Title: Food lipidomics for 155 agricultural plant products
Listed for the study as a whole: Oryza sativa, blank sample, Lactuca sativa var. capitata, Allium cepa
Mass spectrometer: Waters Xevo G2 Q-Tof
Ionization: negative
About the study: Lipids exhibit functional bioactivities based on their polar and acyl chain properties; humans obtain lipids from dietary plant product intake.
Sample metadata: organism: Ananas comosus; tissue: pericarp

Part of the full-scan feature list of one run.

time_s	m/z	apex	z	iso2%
457	115.003	3.0e2	-	-
457	300.198	3.6e2	-	-
457	736.470	2.0e2	-	-
458	159.976	3.3e2	-	-
458	146.968	3.1e2	-	-
458	116.923	2.2e2	-	-
458	625.552	4.1e2	-	-
458	219.850	3.8e2	-	-
458	322.712	3.7e2	-	-
458	698.491	3.4e2	-	-
459	195.808	4.8e2	-	-
459	221.841	3.6e2	-	-
459	133.012	7.3e2	-	-
459	101.933	3.2e2	-	-
459	700.494	2.9e2	-	-
459	159.971	2.7e2	-	-
459	760.489	2.6e2	-	-
459	693.447	2.4e2	-	-
459	677.643	8.0e2	-	-
460	142.884	4.4e2	-	-
460	191.021	2.2e2	-	-
460	699.501	7.0e2	-	-
460	146.878	2.2e2	-	-
460	626.555	4.6e2	-	-
460	137.008	2.2e2	-	-
460	136.053	5.1e2	-	-
460	758.470	3.0e2	-	-
460	121.041	2.6e2	-	-
460	139.007	2.2e2	-	-
461	699.491	4.9e2	-	-
461	123.054	3.3e2	-	-
461	783.590	3.0e2	-	-
461	1115.881	2.8e2	-	-
461	106.040	2.4e2	-	-
462	320.717	4.2e2	-	-
462	698.481	2.8e2	-	-
462	1117.883	2.7e2	-	-
462	693.452	3.6e2	-	-
462	111.009	2.7e2	-	-
462	133.014	5.4e2	-	-
462	696.479	3.8e2	-	-
462	146.960	3.8e2	-	-
462	134.037	3.6e2	-	-
462	219.843	3.6e2	-	-
462	115.003	2.6e2	-	-
462	432.626	2.1e2	-	-
463	144.880	5.3e2	-	-
463	674.489	5.1e2	-	-
463	255.826	5.0e2	-	-
463	162.843	2.7e2	-	-
463	699.487	8.0e2	-	-
463	195.810	5.2e2	-	-
463	221.840	2.5e2	-	-
464	758.453	2.8e2	-	-
464	1103.873	3.0e2	-	-
464	221.844	4.6e2	-	-
464	700.494	2.2e2	-	-
465	109.039	8.2e2	-	-
465	142.885	4.4e2	-	-
465	1104.876	3.6e2	-	-
465	101.928	6.6e2	-	-
465	322.717	4.3e2	-	-
465	148.052	3.2e2	-	-
465	736.479	2.8e2	-	-
465	959.775	2.5e2	-	-
465	669.459	5.1e2	-	-
465	699.508	5.0e2	-	-
465	191.019	3.4e2	-	-
465	957.774	6.1e2	-	-
466	115.003	4.5e2	-	-
466	159.975	2.7e2	-	-
466	134.893	2.5e2	-	-
466	109.041	7.1e2	-	-
466	318.717	3.5e2	-	-
466	121.040	4.3e2	-	-
466	136.055	2.7e2	-	-
466	144.885	6.1e2	-	-
466	691.430	2.2e2	-	-
466	970.782	2.0e2	-	-
467	187.939	3.1e2	-	-
467	182.865	2.1e2	-	-
467	969.796	3.7e2	-	-
467	862.681	5.2e2	-	-
467	137.035	3.6e2	-	-
468	699.501	5.2e2	-	-
468	986.789	2.7e2	-	-
468	115.921	2.3e2	-	-
468	674.488	3.9e2	-	-
468	146.878	2.8e2	-	-
469	756.434	3.9e2	-	-
469	123.055	3.8e2	-	-
469	137.009	2.3e2	-	-
469	187.943	3.3e2	-	-
469	733.444	2.0e2	-	-
469	562.555	4.5e2	-	-
469	219.843	3.9e2	-	-
469	698.466	3.1e2	-	-
470	673.490	6.6e2	-	-
470	133.015	5.0e2	-	-
470	320.719	4.6e2	-	-
470	144.881	4.9e2	-	-
470	670.448	2.6e2	-	-
470	137.031	2.1e2	-	-
471	136.049	6.6e2	-	-
471	536.544	6.4e2	-	-
471	696.467	4.0e2	-	-
471	562.564	2.5e2	-	-
471	758.461	2.3e2	-	-
471	191.018	2.1e2	-	-
471	197.809	6.6e2	-	-
471	675.495	7.5e2	-	-
471	693.440	3.1e2	-	-
471	957.779	8.3e2	-	-
471	219.845	4.6e2	-	-
471	127.054	2.1e2	-	-
472	106.040	3.4e2	-	-
473	672.475	6.4e2	-	-
473	958.782	4.8e2	-	-
473	535.555	4.4e2	-	-
473	536.557	2.8e2	-	-
473	136.051	4.2e2	-	-
473	142.880	2.5e2	-	-
473	739.451	2.4e2	-	-
473	182.833	4.0e2	-	-
473	199.805	3.7e2	-	-
473	665.597	2.2e2	-	-
474	696.458	4.7e2	-	-
474	669.446	4.6e2	-	-
474	146.882	3.1e2	-	-
474	324.717	2.3e2	-	-
474	195.811	7.1e2	-	-
474	587.581	3.4e2	-	-
474	923.739	3.2e2	-	-
474	154.998	2.4e2	-	-
474	219.847	4.7e2	-	-
474	221.847	4.4e2	-	-
474	924.767	3.2e2	-	-
475	199.803	2.8e2	-	-
476	136.048	2.4e2	-	-
476	320.715	7.1e2	-	-
476	133.015	5.5e2	-	-
476	191.019	3.6e2	-	-
476	115.007	6.9e2	-	-
476	670.454	3.9e2	-	-
476	124.049	2.6e2	-	-
477	695.457	5.6e2	-	-
477	749.630	4.4e2	-	-
477	159.975	3.5e2	-	-
477	110.039	2.5e2	-	-
477	756.446	3.1e2	-	-
477	674.471	2.7e2	-	-
477	133.040	2.6e2	-	-
478	961.763	4.6e2	-	-
478	101.935	4.5e2	-	-
478	137.005	2.2e2	-	-
478	672.460	4.9e2	-	-
478	197.806	5.8e2	-	-
478	322.716	4.8e2	-	-
478	699.493	6.1e2	-	-
479	924.752	4.8e2	-	-
479	123.055	4.3e2	-	-
479	219.845	5.9e2	-	-
479	133.044	3.3e2	-	-
479	962.761	6.5e2	-	-
479	106.044	3.1e2	-	-
479	148.049	2.9e2	-	-
479	134.036	2.9e2	-	-
480	973.810	7.6e2	-	-
480	734.452	4.9e2	-	-
480	784.593	2.4e2	-	-
480	144.881	5.7e2	-	-
480	783.607	2.1e2	-	-
480	699.493	6.1e2	-	-
480	758.468	3.2e2	-	-
480	136.051	3.0e2	-	-
480	698.483	2.9e2	-	-
480	1266.974	2.1e2	-	-
480	695.466	7.4e2	-	-
480	988.788	4.3e2	1	-
481	669.443	7.5e2	-	-
481	696.480	6.6e2	-	-
481	199.806	4.8e2	-	-
481	700.495	2.3e2	-	-
481	923.751	6.7e2	-	-
481	101.934	6.0e2	-	-
481	674.486	4.1e2	-	-
481	322.715	3.7e2	-	-
482	195.806	4.5e2	-	-
482	107.025	3.1e2	-	-
482	139.008	2.8e2	-	-
482	923.775	2.6e2	-	-
482	125.036	2.2e2	-	-
482	299.204	7.2e2	1	-
482	221.843	4.0e2	-	-
482	159.977	2.9e2	-	-
482	134.896	2.6e2	-	-
483	1266.995	2.0e2	-	-
483	187.942	2.2e2	-	-
483	961.755	2.1e2	-	-
484	146.034	2.3e2	-	-
484	130.041	2.3e2	-	-
484	123.056	5.5e2	-	-
484	134.036	3.0e2	-	-
484	162.837	3.7e2	-	-
485	148.050	2.2e2	-	-
485	197.809	6.0e2	-	-
485	320.716	4.5e2	-	-
486	695.474	5.9e2	-	-
486	699.490	7.2e2	-	-
486	299.201	7.0e2	-	-
486	322.716	4.3e2	-	-
486	146.966	3.3e2	-	-
486	101.932	2.6e2	-	-
486	243.956	2.3e2	-	-
486	142.885	2.7e2	-	-
487	133.015	6.2e2	-	-
487	219.848	4.1e2	-	-
487	134.896	3.4e2	-	-
487	973.794	2.2e2	-	-
487	199.801	4.9e2	-	-
487	669.457	3.6e2	-	-
487	695.462	6.2e2	-	-
487	674.478	3.9e2	-	-
487	700.495	2.8e2	-	-
487	221.842	2.6e2	-	-
488	142.881	3.8e2	-	-
488	130.037	2.6e2	-	-
488	694.454	2.4e2	-	-
488	320.718	6.0e2	-	-
488	322.713	5.8e2	-	-
488	695.474	4.2e2	-	-
488	146.966	3.2e2	-	-
488	106.041	2.4e2	-	-
488	758.454	7.2e2	-	-
488	157.930	2.0e2	-	-
490	734.452	3.2e2	-	-
490	160.053	2.2e2	-	-
490	987.800	2.4e2	-	-
490	783.610	2.2e2	-	-
490	697.481	4.2e2	-	-
490	146.881	3.0e2	-	-
490	142.884	2.7e2	-	-
490	138.025	2.1e2	-	-
490	219.846	4.2e2	-	-
491	695.455	5.3e2	1	-
491	148.056	3.6e2	-	-
491	300.206	4.6e2	-	-
491	693.444	3.0e2	-	-
491	985.809	7.8e2	-	-
491	997.823	6.7e2	1	-
491	672.471	4.3e2	-	-
491	134.039	3.5e2	-	-
491	124.053	2.6e2	-	-
492	144.881	5.6e2	-	-
492	669.462	5.5e2	-	-
492	115.005	2.4e2	-	-
492	987.825	2.2e2	-	-
492	231.933	2.8e2	-	-
492	754.419	7.0e2	-	-
492	299.197	5.2e2	-	-
492	195.813	7.5e2	-	-
492	299.872	4.7e2	-	-
493	986.809	7.2e2	-	-
493	142.881	5.6e2	-	-
493	200.855	2.1e2	-	-
493	700.503	4.6e2	-	-
493	987.787	2.5e2	-	-
494	672.464	4.8e2	-	-
494	756.437	4.8e2	-	-
494	133.014	5.2e2	-	-
494	694.455	2.9e2	-	-
494	1267.991	2.5e2	-	-
494	162.897	2.1e2	-	-
494	142.886	3.2e2	-	-
494	221.841	2.3e2	-	-
495	734.463	2.6e2	-	-
495	144.883	5.5e2	-	-
495	195.809	4.2e2	-	-
495	159.980	2.8e2	-	-
495	669.449	4.5e2	-	-
495	187.944	3.1e2	-	-
495	200.861	2.6e2	-	-
495	430.620	2.2e2	-	-
496	697.473	6.9e2	1	-
496	589.601	5.0e2	-	-
496	320.722	5.3e2	-	-
496	299.205	8.4e2	-	-
496	121.044	3.8e2	-	-
496	263.887	2.2e2	-	-
496	173.010	2.2e2	-	-
496	1268.995	4.6e2	-	-
497	693.446	4.9e2	-	-
497	121.040	2.6e2	-	-
497	148.051	6.9e2	-	-
498	699.495	6.8e2	-	-
498	669.461	4.1e2	-	-
498	219.847	6.2e2	-	-
498	667.598	5.1e2	-	-
498	1145.913	3.2e2	-	-
498	101.935	3.1e2	-	-
498	134.039	2.7e2	-	-
499	672.468	5.3e2	-	-
499	1267.967	2.4e2	-	-
499	288.759	2.3e2	-	-
499	589.597	6.6e2	1	-
499	133.016	6.1e2	-	-
499	696.474	5.0e2	-	-
499	199.809	3.9e2	-	-
499	697.488	7.7e2	1	-
499	674.491	2.6e2	-	-
500	320.716	3.5e2	-	-
500	700.488	4.4e2	-	-
500	669.449	4.8e2	-	-
500	199.804	3.4e2	-	-
501	106.045	2.8e2	-	-
501	261.896	2.1e2	-	-
501	318.716	2.8e2	-	-
501	942.750	2.2e2	-	-
501	107.025	2.1e2	-	-
501	324.716	2.8e2	-	-
501	150.071	2.4e2	-	-
502	124.052	2.2e2	-	-
502	159.971	3.6e2	-	-
502	115.005	2.9e2	-	-
502	123.057	2.2e2	-	-
502	121.040	2.1e2	-	-
503	144.881	3.6e2	-	-
503	485.290	2.0e2	-	-
503	941.753	4.8e2	-	-
503	667.598	4.7e2	1	-
503	146.967	4.5e2	-	-
503	221.843	3.2e2	-	-
503	698.479	2.5e2	-	-
503	177.860	2.3e2	-	-
503	219.841	4.2e2	-	-
503	109.045	3.5e2	-	-
504	700.502	2.9e2	-	-
504	182.841	2.5e2	-	-
504	320.719	4.8e2	-	-
504	672.477	4.3e2	-	-
504	187.945	2.2e2	-	-
504	318.712	2.1e2	-	-
504	197.810	6.5e2	-	-
504	669.445	3.8e2	-	-
504	696.489	2.2e2	-	-
505	146.961	2.1e2	-	-
505	968.777	6.0e2	-	-
505	159.978	4.9e2	-	-
505	697.483	4.8e2	-	-
505	953.782	3.2e2	-	-
505	1001.807	4.8e2	-	-
506	324.714	2.2e2	-	-
506	941.762	4.7e2	-	-
506	121.036	2.4e2	-	-
506	322.715	6.2e2	-	-
506	1000.821	4.5e2	-	-
506	318.715	2.9e2	-	-
506	219.849	6.2e2	-	-
507	299.204	7.0e2	-	-
507	133.016	6.6e2	-	-
507	320.718	4.7e2	-	-
507	674.480	4.4e2	-	-
507	696.466	2.4e2	-	-
507	344.191	2.3e2	-	-
507	669.450	6.5e2	-	-
507	119.030	3.3e2	-	-
508	695.469	5.3e2	-	-
508	146.967	3.4e2	-	-
508	485.285	2.5e2	-	-
508	187.944	2.7e2	-	-
508	106.042	2.8e2	-	-
508	115.001	2.2e2	-	-
509	134.039	2.6e2	-	-
509	322.716	3.6e2	-	-
509	299.200	7.4e2	-	-
509	699.497	7.1e2	1	-
509	199.802	6.2e2	-	-
509	693.453	2.3e2	-	-
510	115.004	2.6e2	-	-
510	698.490	3.1e2	-	-
510	674.472	2.9e2	-	-
510	146.969	6.0e2	-	-
510	148.053	3.8e2	-	-
510	182.841	2.1e2	-	-
511	1269.995	6.7e2	-	-
511	221.845	3.3e2	-	-
511	670.451	2.7e2	-	-
511	286.755	2.4e2	-	-
512	674.489	4.0e2	-	-
512	219.848	5.2e2	-	-
512	756.448	2.9e2	-	-
512	101.935	2.7e2	-	-
512	693.448	2.3e2	-	-
512	672.448	3.1e2	-	-
512	139.009	2.6e2	-	-
512	199.802	3.6e2	-	-
512	121.039	3.4e2	-	-
512	243.955	3.0e2	-	-
513	221.839	2.3e2	-	-
513	758.458	2.3e2	-	-
